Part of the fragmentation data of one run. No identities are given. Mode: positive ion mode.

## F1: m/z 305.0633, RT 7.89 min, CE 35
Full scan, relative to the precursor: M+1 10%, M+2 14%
122.1054:0.04 129.0272:0.09 185.0035:0.09 189.1514:0.06 206.9242:0.07 232.9182:0.12 244.9906:0.09 259.0114:0.15 260.9873:0.09 269.2019:0.10 277.0582:0.14 287.1273:1.00 288.0182:0.08 296.0759:0.04

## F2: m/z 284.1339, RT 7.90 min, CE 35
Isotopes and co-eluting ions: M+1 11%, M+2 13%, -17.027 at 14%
87.0290:0.21 104.9763:1.00 265.3345:0.04 265.9971:0.08

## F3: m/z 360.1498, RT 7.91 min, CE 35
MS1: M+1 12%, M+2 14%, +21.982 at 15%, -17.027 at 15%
179.9842:0.05 198.1268:0.06 288.9402:0.11 306.7953:0.12 324.7275:1.00 342.1863:0.15 342.8231:0.86

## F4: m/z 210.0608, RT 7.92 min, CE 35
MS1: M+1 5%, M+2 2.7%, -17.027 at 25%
126.0870:0.09 174.9359:0.07 192.8677:1.00

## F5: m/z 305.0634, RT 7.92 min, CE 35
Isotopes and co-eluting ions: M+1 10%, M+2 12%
130.1404:0.07 146.1572:0.04 176.1889:0.06 185.1907:0.11 187.1505:0.07 206.8404:0.11 233.0459:0.09 243.1059:0.07 245.2449:0.05 259.1519:0.24 260.8844:0.29 263.1685:0.05 268.9517:0.06 273.1089:0.08 276.9886:0.28 286.1030:0.45 287.0713:1.00 288.2394:0.05

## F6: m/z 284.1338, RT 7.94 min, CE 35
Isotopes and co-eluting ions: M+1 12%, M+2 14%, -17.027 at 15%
87.0077:0.21 104.9904:1.00 265.3073:0.06

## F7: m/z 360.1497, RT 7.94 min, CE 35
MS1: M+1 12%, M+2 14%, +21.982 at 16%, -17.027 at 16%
180.0043:0.07 198.1393:0.07 276.7796:0.06 288.9339:0.12 307.0072:0.10 323.3278:0.05 324.1356:0.12 324.8094:0.94 341.7898:0.11 342.8268:1.00

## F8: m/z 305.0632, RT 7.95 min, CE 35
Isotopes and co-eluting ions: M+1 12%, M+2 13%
129.0260:0.06 169.0658:0.05 185.1534:0.06 187.1540:0.07 207.1759:0.07 217.1822:0.05 233.1051:0.14 239.0891:0.05 240.8693:0.06 245.1501:0.12 259.2371:0.19 261.1813:0.22 268.9279:0.05 277.0119:0.18 286.2277:0.52 287.1436:1.00 288.1996:0.16 295.7802:0.09

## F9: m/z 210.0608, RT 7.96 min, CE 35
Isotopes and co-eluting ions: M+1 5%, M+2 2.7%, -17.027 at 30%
126.0650:0.11 175.0244:0.07 193.1230:1.00

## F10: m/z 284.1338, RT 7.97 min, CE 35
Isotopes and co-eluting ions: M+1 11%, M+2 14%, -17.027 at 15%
87.0358:0.22 105.0042:1.00

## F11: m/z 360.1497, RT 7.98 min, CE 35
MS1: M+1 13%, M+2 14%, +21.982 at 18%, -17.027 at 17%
180.0628:0.05 198.1271:0.04 276.8645:0.05 288.9842:0.11 307.1600:0.04 324.1763:0.17 324.8769:0.83 342.7288:1.00

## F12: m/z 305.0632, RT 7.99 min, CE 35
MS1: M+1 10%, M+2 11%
129.0457:0.10 158.9849:0.06 176.0919:0.05 185.0569:0.09 187.0769:0.05 201.0456:0.04 206.9576:0.06 228.1085:0.06 233.0251:0.13 241.2437:0.08 259.2161:0.12 260.9972:0.14 269.1698:0.08 272.8769:0.05 276.9855:0.26 286.3023:0.48 287.1930:1.00 288.1611:0.07

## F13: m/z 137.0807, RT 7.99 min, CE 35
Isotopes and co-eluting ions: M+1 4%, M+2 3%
81.1119:0.45 83.0559:0.12 93.0791:0.04 101.1069:1.00 109.0334:0.44 109.9785:0.10 119.0132:0.61

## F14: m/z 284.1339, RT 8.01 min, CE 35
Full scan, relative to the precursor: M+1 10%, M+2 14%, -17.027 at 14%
86.9993:0.21 105.0026:1.00

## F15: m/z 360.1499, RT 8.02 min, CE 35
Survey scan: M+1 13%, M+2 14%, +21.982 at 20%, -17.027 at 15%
180.0861:0.07 198.0858:0.05 288.9635:0.13 306.8185:0.09 324.2860:0.36 324.9062:0.91 342.0385:0.23 342.7863:1.00

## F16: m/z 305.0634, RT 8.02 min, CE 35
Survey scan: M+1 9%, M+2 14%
184.9968:0.06 187.1628:0.08 207.0475:0.10 233.0667:0.14 242.0940:0.05 245.0997:0.06 259.2170:0.22 260.3058:0.06 261.0250:0.11 277.0037:0.22 286.2931:0.38 287.1891:1.00

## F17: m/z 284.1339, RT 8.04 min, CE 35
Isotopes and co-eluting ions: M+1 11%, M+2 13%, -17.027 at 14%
86.9965:0.22 104.9758:1.00 265.8971:0.14 266.7439:0.45

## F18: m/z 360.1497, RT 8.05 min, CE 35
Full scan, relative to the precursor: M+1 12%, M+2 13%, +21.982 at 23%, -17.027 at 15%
180.0057:0.07 198.0708:0.06 288.9438:0.12 306.9167:0.13 323.3680:0.05 324.0430:0.06 324.8190:1.00 342.1951:0.29 342.8645:0.83

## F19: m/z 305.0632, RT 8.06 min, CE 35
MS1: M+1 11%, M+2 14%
176.0847:0.04 185.0879:0.06 232.8753:0.15 241.0146:0.05 249.2513:0.05 259.0370:0.25 261.0573:0.14 269.0771:0.06 273.0601:0.05 275.1062:0.05 276.9405:0.24 286.3450:0.45 287.1128:1.00 287.9800:0.08

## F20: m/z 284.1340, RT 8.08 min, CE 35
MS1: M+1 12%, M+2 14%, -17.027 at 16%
87.0191:0.21 105.0067:1.00

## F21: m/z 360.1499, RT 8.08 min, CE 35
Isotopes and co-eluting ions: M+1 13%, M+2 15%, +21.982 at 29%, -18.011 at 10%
179.9832:0.05 198.0902:0.06 276.9348:0.05 288.9776:0.13 306.9055:0.09 323.7685:0.08 324.7508:0.96 342.7867:1.00

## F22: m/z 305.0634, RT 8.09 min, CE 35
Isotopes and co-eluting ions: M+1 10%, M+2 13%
129.0558:0.04 130.1326:0.07 185.1353:0.09 187.0778:0.05 215.1258:0.04 216.9987:0.05 233.0084:0.17 241.1341:0.05 243.1067:0.06 245.0144:0.06 259.2025:0.19 260.9107:0.27 261.9452:0.05 269.2324:0.09 276.9324:0.36 287.0930:1.00 288.1276:0.07 292.7252:0.04

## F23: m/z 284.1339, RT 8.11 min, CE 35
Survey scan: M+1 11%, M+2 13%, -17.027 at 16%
87.0415:0.23 104.9644:1.00 266.0165:0.04

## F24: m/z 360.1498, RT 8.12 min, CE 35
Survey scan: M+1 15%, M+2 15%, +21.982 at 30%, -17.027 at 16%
180.1450:0.05 198.1721:0.06 288.8622:0.13 306.9793:0.08 324.7284:1.00 341.9901:0.15 342.7991:0.94

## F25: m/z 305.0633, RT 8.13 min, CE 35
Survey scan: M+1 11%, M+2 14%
114.1445:0.05 185.1255:0.06 233.0714:0.09 259.1159:0.09 260.9398:0.14 277.0658:0.18 286.8574:1.00 287.8495:0.08

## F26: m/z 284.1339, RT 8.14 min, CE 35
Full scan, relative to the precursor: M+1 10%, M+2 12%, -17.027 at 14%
87.0003:0.21 105.0263:1.00

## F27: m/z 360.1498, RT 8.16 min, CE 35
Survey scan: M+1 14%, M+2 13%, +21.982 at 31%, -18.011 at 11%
180.0812:0.04 198.1873:0.05 276.8362:0.06 288.8907:0.13 306.8227:0.11 324.8129:1.00 342.0615:0.20 342.9371:0.85

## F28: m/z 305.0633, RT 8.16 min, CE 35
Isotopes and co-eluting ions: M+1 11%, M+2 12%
185.1109:0.06 187.0638:0.09 189.1069:0.04 215.1005:0.06 233.0096:0.17 240.9938:0.06 258.9232:0.17 261.1095:0.17 269.0658:0.04 276.9536:0.36 286.1811:0.42 287.0604:1.00 288.0573:0.07

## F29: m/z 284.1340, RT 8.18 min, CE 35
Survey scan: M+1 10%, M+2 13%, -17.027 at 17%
87.1089:0.23 104.9506:1.00 265.1136:0.06 265.8704:0.05

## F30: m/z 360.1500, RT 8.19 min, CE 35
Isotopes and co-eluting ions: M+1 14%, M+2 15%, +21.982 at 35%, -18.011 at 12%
162.9170:0.04 180.1385:0.08 198.0386:0.06 289.1143:0.10 306.8897:0.10 324.2104:0.28 324.9672:0.82 341.8629:0.12 342.8874:1.00

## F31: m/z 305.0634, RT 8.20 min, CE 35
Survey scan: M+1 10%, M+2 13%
185.0757:0.09 187.0282:0.05 206.9258:0.07 215.0337:0.10 233.0663:0.16 241.1727:0.06 245.2698:0.05 259.1213:0.22 260.9610:0.18 277.0476:0.46 287.0488:1.00

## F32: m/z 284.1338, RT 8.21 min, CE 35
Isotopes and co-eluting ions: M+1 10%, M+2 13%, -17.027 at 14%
86.9994:0.23 104.9689:1.00 265.1972:0.06

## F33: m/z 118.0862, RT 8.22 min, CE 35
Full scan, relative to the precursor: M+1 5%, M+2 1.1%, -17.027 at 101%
72.0201:1.00

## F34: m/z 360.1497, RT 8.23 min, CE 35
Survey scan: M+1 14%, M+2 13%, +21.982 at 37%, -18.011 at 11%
179.9809:0.06 198.1354:0.07 289.0719:0.14 306.9820:0.12 316.1210:0.08 324.0191:0.16 324.8953:0.98 341.8312:0.16 342.8383:1.00

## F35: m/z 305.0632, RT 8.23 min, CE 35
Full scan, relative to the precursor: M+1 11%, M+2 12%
129.1417:0.04 185.0815:0.05 215.1065:0.10 232.9372:0.17 259.2373:0.11 261.1178:0.15 276.9617:0.28 286.2877:0.33 287.0190:1.00 288.1052:0.07

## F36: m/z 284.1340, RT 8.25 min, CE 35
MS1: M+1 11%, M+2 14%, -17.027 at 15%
87.0079:0.23 105.0974:1.00 265.2908:0.08

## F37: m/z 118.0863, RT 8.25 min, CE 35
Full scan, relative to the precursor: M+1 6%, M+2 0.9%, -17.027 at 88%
72.0627:1.00

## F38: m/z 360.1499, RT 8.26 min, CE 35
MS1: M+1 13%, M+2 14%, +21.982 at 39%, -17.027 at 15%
180.0714:0.06 198.1271:0.05 289.1009:0.07 306.9122:0.10 316.0846:0.06 324.7425:1.00 342.2019:0.28 342.8645:0.70

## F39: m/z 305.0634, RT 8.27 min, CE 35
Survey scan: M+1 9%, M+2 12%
215.1341:0.05 232.9927:0.16 259.2311:0.08 261.0638:0.14 269.1476:0.07 277.0647:0.25 286.8284:1.00 288.0385:0.05

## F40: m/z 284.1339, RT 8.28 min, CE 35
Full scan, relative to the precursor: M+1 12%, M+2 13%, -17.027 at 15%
87.0068:0.22 105.0762:1.00 265.1956:0.07

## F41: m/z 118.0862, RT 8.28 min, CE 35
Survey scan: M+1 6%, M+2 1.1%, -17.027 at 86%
72.0275:1.00

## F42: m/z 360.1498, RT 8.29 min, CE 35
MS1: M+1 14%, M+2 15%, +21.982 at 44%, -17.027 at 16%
179.9971:0.07 198.0758:0.06 271.1593:0.04 289.0498:0.10 306.2962:0.05 306.9584:0.09 316.1490:0.06 323.9492:0.14 324.8053:1.00 342.4002:0.56 343.0421:0.51

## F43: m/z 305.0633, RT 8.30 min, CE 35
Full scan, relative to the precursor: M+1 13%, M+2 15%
128.8719:0.04 206.9223:0.09 215.2690:0.07 232.8871:0.18 241.2662:0.05 243.2343:0.06 259.0698:0.12 261.1127:0.21 269.0219:0.05 277.0940:0.36 281.8943:0.04 287.0558:1.00

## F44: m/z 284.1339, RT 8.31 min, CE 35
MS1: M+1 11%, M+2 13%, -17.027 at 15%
87.0980:0.21 104.9906:1.00 265.3289:0.06 266.0175:0.11 266.7346:0.46

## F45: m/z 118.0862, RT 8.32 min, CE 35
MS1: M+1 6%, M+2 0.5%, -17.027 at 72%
72.0679:1.00

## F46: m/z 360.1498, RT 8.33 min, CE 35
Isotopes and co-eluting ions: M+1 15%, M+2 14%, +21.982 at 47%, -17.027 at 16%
180.0261:0.05 271.1279:0.04 288.9620:0.09 307.0581:0.11 316.2899:0.06 324.0799:0.21 324.9073:0.81 342.6658:1.00

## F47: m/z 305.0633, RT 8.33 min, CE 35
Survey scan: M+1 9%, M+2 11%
185.0468:0.04 207.2420:0.04 215.0756:0.10 233.0992:0.23 235.1635:0.05 241.1379:0.07 258.8632:0.11 260.9882:0.18 269.0884:0.09 276.9915:0.38 287.0674:1.00 288.0797:0.10

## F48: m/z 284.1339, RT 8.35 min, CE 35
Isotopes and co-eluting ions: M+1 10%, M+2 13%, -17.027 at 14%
87.0370:0.19 105.0062:1.00 266.0008:0.07 266.7060:0.46

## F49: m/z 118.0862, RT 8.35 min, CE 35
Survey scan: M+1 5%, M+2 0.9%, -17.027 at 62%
72.0313:1.00

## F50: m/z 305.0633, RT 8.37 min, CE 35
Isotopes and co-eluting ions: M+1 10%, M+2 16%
175.0557:0.06 185.1007:0.04 187.1404:0.05 189.1363:0.06 216.0744:0.09 233.0581:0.32 241.2142:0.10 243.1016:0.04 259.1157:0.06 260.9073:0.32 276.9380:0.50 286.2494:0.44 287.0899:1.00 288.0638:0.04

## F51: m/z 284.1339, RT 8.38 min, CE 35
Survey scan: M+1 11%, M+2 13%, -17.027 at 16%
87.0083:0.21 105.0193:1.00 265.2567:0.08

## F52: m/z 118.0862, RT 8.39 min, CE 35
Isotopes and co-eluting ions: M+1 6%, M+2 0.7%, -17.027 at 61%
72.0436:1.00

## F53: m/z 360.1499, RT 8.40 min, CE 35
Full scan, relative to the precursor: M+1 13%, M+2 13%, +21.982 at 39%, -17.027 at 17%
179.9169:0.04 198.1458:0.06 271.1349:0.08 276.6953:0.05 289.2503:0.06 306.6709:0.12 316.1342:0.10 323.9319:0.11 324.7637:1.00 342.1102:0.24 342.8457:1.00

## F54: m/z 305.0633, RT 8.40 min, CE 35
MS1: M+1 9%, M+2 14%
206.7924:0.05 214.9909:0.09 233.0782:0.29 241.1572:0.07 245.1793:0.04 259.1229:0.09 260.9537:0.28 269.1982:0.05 276.9825:0.43 286.3534:0.18 287.0963:1.00 288.2400:0.06

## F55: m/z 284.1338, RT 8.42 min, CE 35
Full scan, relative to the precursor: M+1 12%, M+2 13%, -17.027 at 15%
87.1202:0.20 105.0070:1.00

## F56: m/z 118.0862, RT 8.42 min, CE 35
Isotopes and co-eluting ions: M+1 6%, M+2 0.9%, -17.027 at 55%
72.0350:1.00

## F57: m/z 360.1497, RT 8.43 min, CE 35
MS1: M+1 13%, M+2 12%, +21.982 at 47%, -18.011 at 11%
198.1413:0.05 271.1173:0.06 288.9862:0.09 306.9088:0.09 316.2154:0.08 323.9254:0.09 324.8562:0.79 342.7019:1.00

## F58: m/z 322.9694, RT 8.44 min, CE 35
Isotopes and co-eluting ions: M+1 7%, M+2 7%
233.0401:0.38 260.9845:1.00 276.9772:0.36 279.0187:0.07 286.9753:0.31 304.8950:0.88

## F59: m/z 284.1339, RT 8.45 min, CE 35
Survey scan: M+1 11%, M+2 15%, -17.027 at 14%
86.9842:0.23 105.0503:1.00 249.1040:0.07

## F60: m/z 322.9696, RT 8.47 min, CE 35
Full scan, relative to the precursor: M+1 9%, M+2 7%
232.9222:0.38 261.0225:1.00 276.9734:0.38 278.9858:0.07 286.9076:0.29 304.9378:0.88

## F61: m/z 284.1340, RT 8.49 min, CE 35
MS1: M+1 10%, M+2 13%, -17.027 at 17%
87.0674:0.20 105.0515:1.00 248.9609:0.10

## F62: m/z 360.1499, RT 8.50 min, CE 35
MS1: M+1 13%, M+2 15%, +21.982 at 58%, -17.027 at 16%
180.0757:0.05 198.0210:0.07 271.1281:0.05 288.9508:0.10 306.9236:0.10 316.2372:0.09 323.9613:0.16 324.9095:1.00 341.8707:0.14 342.8646:1.00

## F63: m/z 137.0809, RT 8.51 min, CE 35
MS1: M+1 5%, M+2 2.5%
80.9924:0.66 93.0189:0.05 95.0184:0.81 101.1003:1.00 109.0189:0.43 110.0329:0.10 118.9967:0.81 127.8607:0.05

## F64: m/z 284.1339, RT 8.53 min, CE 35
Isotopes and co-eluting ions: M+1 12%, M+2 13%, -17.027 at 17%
87.0466:0.21 105.0347:1.00 230.8876:0.04 249.0779:0.10

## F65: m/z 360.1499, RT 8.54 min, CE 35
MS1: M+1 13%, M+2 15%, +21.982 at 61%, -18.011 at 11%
127.0362:0.04 180.0105:0.07 198.1835:0.07 227.1631:0.05 271.1393:0.10 276.9547:0.04 288.8867:0.13 306.8474:0.12 316.1754:0.15 324.0638:0.20 324.9019:1.00 342.2018:0.32 342.9160:0.98

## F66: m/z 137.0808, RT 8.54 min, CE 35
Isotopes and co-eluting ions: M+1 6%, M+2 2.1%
83.0239:0.09 93.1181:0.07 95.0907:0.97 101.0352:0.87 109.0886:0.46 110.1390:0.12 118.9524:1.00

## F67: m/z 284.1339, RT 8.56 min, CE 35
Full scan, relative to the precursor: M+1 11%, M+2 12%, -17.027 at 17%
86.9910:0.21 105.0692:1.00 248.1239:0.04 248.9601:0.11

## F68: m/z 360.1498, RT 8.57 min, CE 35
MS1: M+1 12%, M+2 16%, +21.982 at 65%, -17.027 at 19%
127.1124:0.04 180.0528:0.06 198.1668:0.06 227.1706:0.04 270.9703:0.07 288.9029:0.10 306.7375:0.11 316.1536:0.15 324.0379:0.15 324.9193:0.97 342.0913:0.20 342.9164:1.00

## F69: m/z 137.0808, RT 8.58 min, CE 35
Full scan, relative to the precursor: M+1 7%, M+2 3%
81.0222:0.46 91.0819:0.05 93.0127:0.05 100.9852:0.78 109.0148:0.45 110.0983:0.13 119.0039:1.00

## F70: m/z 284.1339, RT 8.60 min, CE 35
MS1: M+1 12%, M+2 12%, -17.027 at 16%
87.0101:0.19 105.0142:1.00 249.0307:0.10

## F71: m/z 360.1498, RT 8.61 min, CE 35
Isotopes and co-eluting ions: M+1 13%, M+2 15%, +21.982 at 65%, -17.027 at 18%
179.9407:0.05 198.0899:0.08 227.1815:0.05 271.1643:0.09 276.7073:0.06 288.8331:0.17 307.0203:0.06 316.0699:0.13 324.1765:0.19 324.9193:0.85 342.7422:1.00

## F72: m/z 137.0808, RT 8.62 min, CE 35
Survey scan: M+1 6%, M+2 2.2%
81.0254:0.39 83.0804:0.07 93.0663:0.08 95.1308:0.63 101.0746:0.66 109.0903:0.44 110.1066:0.09 119.0214:1.00

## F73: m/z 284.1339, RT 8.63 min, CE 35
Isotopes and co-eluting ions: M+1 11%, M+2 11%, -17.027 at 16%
86.9861:0.19 105.0963:1.00 249.0847:0.10

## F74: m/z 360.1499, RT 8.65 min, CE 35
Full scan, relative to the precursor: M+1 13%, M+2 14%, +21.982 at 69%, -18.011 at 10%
163.0708:0.04 179.9240:0.05 227.1161:0.11 271.0253:0.13 276.9023:0.08 288.9235:0.10 298.2606:0.05 306.8015:0.12 316.2526:0.14 323.3816:0.04 324.2862:0.25 324.9797:0.90 341.9428:0.24 342.7574:1.00

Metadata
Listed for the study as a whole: Physcomitrium patens, blank sample
Mass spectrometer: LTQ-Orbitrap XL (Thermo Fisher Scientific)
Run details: treatment: 18O treatment; strain: Gransden; organism: Physcomitrium patens; tissue: gametophore
Dataset: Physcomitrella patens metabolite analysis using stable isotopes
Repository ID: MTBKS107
